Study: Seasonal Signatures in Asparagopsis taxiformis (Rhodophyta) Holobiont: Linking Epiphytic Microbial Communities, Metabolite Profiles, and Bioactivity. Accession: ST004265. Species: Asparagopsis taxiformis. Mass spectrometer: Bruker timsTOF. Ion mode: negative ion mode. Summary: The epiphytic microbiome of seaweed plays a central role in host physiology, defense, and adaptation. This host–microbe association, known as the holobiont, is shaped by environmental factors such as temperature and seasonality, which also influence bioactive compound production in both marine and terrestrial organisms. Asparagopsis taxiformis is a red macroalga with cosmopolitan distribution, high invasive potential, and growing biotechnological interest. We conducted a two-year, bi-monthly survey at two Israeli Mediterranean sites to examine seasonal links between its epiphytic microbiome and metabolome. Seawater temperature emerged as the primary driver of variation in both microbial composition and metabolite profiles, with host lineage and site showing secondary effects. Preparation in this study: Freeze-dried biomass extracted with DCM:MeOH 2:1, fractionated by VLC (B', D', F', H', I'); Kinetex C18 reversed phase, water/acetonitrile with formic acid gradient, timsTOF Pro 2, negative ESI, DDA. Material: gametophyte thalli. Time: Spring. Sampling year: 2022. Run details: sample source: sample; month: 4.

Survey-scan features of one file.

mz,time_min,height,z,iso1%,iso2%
402.7468,5.66,4.8e3,-,-,-
253.1082,5.66,3.3e3,-,-,-
512.6842,5.66,2.7e3,-,-,-
544.6923,5.66,2.6e3,-,-,-
884.3514,5.66,2.5e3,-,-,-
510.6857,5.66,2.1e3,-,-,-
514.6810,5.66,2.1e3,-,-,-
838.3640,5.66,1.9e3,-,-,-
478.7194,5.66,1.5e3,-,-,-
882.3527,5.66,1.4e3,-,-,-
502.6010,5.68,5.2e3,-,-,-
544.5898,5.68,5.1e3,-,-,-
500.6441,5.68,3.2e3,-,-,-
692.6454,5.68,2.7e3,-,-,-
886.3505,5.68,2.5e3,-,-,-
690.6470,5.68,2.3e3,-,-,-
592.6087,5.68,2.3e3,-,-,-
502.6400,5.68,1.6e3,-,-,-
273.1349,5.68,1.2e3,-,-,-
114.9340,5.68,1.2e3,-,-,-
610.7216,5.70,5.6e3,-,-,-
195.1392,5.70,5.5e3,-,-,-
582.7258,5.70,4.0e3,-,-,-
590.7339,5.70,2.9e3,-,-,-
592.7307,5.70,2.5e3,-,-,-
494.6397,5.70,2.3e3,-,-,-
398.7514,5.70,2.1e3,-,-,-
161.1003,5.70,2.0e3,-,-,-
439.2342,5.70,1.7e3,-,-,-
694.6450,5.70,1.5e3,-,-,-
204.9134,5.70,1.4e3,-,-,-
680.4923,5.70,1.4e3,-,-,-
494.6910,5.73,5.8e3,-,-,-
608.7229,5.73,4.3e3,-,-,-
612.7197,5.73,3.6e3,-,-,-
524.6820,5.73,3.2e3,-,-,-
402.7069,5.73,2.5e3,-,-,-
542.6770,5.73,2.3e3,-,-,-
672.5004,5.73,1.4e3,-,-,-
656.7092,5.76,4.2e3,-,-,-
